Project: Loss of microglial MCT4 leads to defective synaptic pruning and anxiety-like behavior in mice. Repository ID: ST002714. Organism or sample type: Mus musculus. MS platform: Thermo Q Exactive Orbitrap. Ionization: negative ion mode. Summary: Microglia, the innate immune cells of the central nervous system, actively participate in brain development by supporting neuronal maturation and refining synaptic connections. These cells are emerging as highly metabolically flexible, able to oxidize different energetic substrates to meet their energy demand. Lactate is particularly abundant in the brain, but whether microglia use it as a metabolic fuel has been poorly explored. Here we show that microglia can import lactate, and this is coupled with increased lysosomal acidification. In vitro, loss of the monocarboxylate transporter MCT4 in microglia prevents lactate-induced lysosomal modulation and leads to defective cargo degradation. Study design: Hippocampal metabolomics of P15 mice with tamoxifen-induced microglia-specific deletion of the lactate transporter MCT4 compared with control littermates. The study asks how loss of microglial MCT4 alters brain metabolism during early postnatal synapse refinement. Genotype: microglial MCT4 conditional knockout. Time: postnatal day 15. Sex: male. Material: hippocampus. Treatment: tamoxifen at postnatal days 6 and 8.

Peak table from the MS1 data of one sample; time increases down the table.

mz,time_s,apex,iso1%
162.967,45,7.9e4,-
204.970,45,7.1e4,-
220.887,45,6.6e4,-
164.956,45,6.2e4,-
180.951,45,5.2e4,-
200.954,45,2.4e4,-
130.974,45,2.2e4,-
207.998,45,2.2e4,-
222.014,45,2.2e4,-
185.090,45,2.1e4,-
192.948,45,1.6e4,-
214.939,45,1.6e4,-
159.113,45,9.6e3,-
150.946,45,9.0e3,-
232.965,45,9.1e4,-
152.977,45,8.3e4,-
218.949,45,7.6e4,-
116.958,45,7.4e4,-
176.983,45,7.1e4,-
220.944,45,6.4e4,-
160.948,45,4.4e4,-
166.935,45,4.3e4,-
222.902,45,4.0e4,-
288.932,45,3.5e4,-
274.916,45,3.4e4,-
236.917,45,2.4e4,-
191.994,45,2.0e4,-
178.941,45,1.9e4,-
102.955,45,1.5e4,-
251.989,45,9.3e3,-
213.085,46,9.4e4,-
182.967,46,9.4e4,-
346.916,46,8.1e4,-
330.942,46,7.8e4,-
250.897,46,7.5e4,-
246.981,46,7.0e4,-
332.901,46,6.8e4,-
248.996,46,6.7e4,-
316.927,46,6.4e4,-
332.958,46,5.1e4,-
178.972,46,5.1e4,-
250.955,46,5.0e4,-
414.904,46,4.4e4,-
234.981,46,4.3e4,-
168.951,46,4.0e4,-
331.000,46,3.7e4,-
304.906,46,3.3e4,-
398.929,46,3.1e4,-
412.945,46,3.0e4,-
314.968,46,2.4e4,-
318.942,46,2.3e4,-
416.919,46,2.1e4,-
316.984,46,2.0e4,-
318.921,46,1.9e4,-
328.984,46,1.8e4,-
116.971,46,1.8e4,-
206.010,46,1.6e4,-
207.968,46,1.5e4,-
280.927,46,1.5e4,-
284.916,46,1.4e4,-
280.908,46,9.1e3,-
256.995,46,8.9e3,-
264.971,46,9.0e4,-
278.929,46,8.5e4,-
142.995,46,8.0e4,-
346.973,46,7.6e4,-
348.932,46,7.2e4,-
263.012,46,6.9e4,-
360.932,46,5.9e4,-
344.958,46,4.7e4,-
229.059,46,4.1e4,-
278.950,46,4.1e4,-
428.919,46,3.7e4,-
430.935,46,3.2e4,-
180.972,46,3.0e4,-
444.893,46,2.9e4,-
262.976,46,2.7e4,-
345.015,46,2.7e4,-
496.906,46,2.5e4,-
298.931,46,1.5e4,-
276.991,47,9.4e4,-
360.989,47,9.0e4,-
444.950,47,5.4e4,-
446.909,47,3.5e4,-
360.953,47,3.5e4,-
358.995,47,3.2e4,-
526.896,47,3.2e4,-
456.971,47,3.1e4,-
610.857,47,3.0e4,-
512.880,47,2.8e4,-
428.976,47,2.7e4,-
442.992,47,2.7e4,-
458.930,47,2.5e4,-
442.935,47,2.5e4,-
299.006,47,2.4e4,-
510.922,47,2.4e4,-
594.884,47,2.4e4,-
524.937,47,2.0e4,-
592.925,47,1.9e4,-
171.026,47,1.9e4,-
362.911,47,1.5e4,-
540.932,47,1.5e4,-
596.842,47,1.4e4,-
526.953,47,1.2e4,-
460.924,47,6.3e4,-
387.026,47,6.2e4,-
470.987,47,6.1e4,-
373.010,47,6.1e4,-
608.899,47,3.0e4,-
556.885,47,2.6e4,-
622.914,47,2.2e4,-
542.928,47,2.1e4,-
692.860,47,2.0e4,-
708.833,47,1.9e4,-
804.852,47,1.8e4,-
690.902,47,1.8e4,-
82.002,47,1.8e4,-
240.973,47,1.5e4,-
552.990,47,1.4e4,-
720.890,47,1.4e4,-
282.942,47,1.3e4,-
612.855,47,1.2e4,-
448.906,47,1.0e4,-
227.101,48,8.9e4,-
374.968,48,8.7e4,-
458.966,48,5.4e4,-
582.980,48,5.0e4,-
243.075,48,4.1e4,-
540.911,48,3.0e4,-
554.948,48,2.9e4,-
652.925,48,2.7e4,-
706.875,48,2.5e4,-
476.937,48,2.0e4,-
790.836,48,1.6e4,-
774.862,48,1.5e4,-
300.890,48,1.2e4,-
210.962,48,9.2e4,-
584.938,48,8.5e4,15
488.919,48,8.1e4,-
474.940,48,7.4e4,-
598.954,48,7.1e4,-
568.964,48,6.1e4,-
472.945,48,5.9e4,-
570.922,48,5.7e4,-
485.003,48,5.5e4,-
682.915,48,5.0e4,-
376.927,48,4.2e4,-
624.873,48,4.1e4,-
668.900,48,3.9e4,-
696.930,48,3.9e4,-
640.846,48,3.5e4,-
638.888,48,3.5e4,-
666.941,48,3.5e4,-
474.903,48,3.3e4,-
137.995,48,3.3e4,-
542.870,48,3.3e4,-
680.957,48,3.2e4,-
722.849,48,3.1e4,-
556.907,48,2.9e4,-
458.909,48,2.8e4,-
764.918,48,2.8e4,-
780.892,48,2.4e4,-
572.918,48,2.3e4,-
820.827,48,2.0e4,-
127.995,48,2.0e4,-
796.866,48,2.0e4,-
750.901,48,1.9e4,-
766.876,48,1.8e4,-
650.967,48,1.8e4,-
588.855,48,1.7e4,-
296.958,48,1.6e4,-
700.887,48,1.6e4,-
684.913,48,1.6e4,-
492.912,48,1.4e4,-
314.905,48,1.2e4,-
600.912,48,9.6e4,14
504.893,48,6.4e4,-
616.886,48,6.2e4,-
490.914,48,5.8e4,-
630.901,48,5.1e4,-
586.896,48,5.0e4,-
698.888,48,4.9e4,-
534.883,48,4.4e4,-
548.898,48,4.1e4,-
712.905,48,3.7e4,-
602.870,48,3.6e4,-
534.922,48,3.5e4,-
684.873,48,3.4e4,-
654.861,48,2.9e4,-
588.894,48,2.8e4,-
714.863,48,2.6e4,-
572.880,48,2.5e4,-
394.935,48,2.3e4,-
618.885,48,2.2e4,-
632.859,48,2.0e4,-
700.847,48,2.0e4,-
632.902,48,2.0e4,-
782.849,48,1.9e4,-
326.911,48,1.9e4,-
600.951,48,1.9e4,-
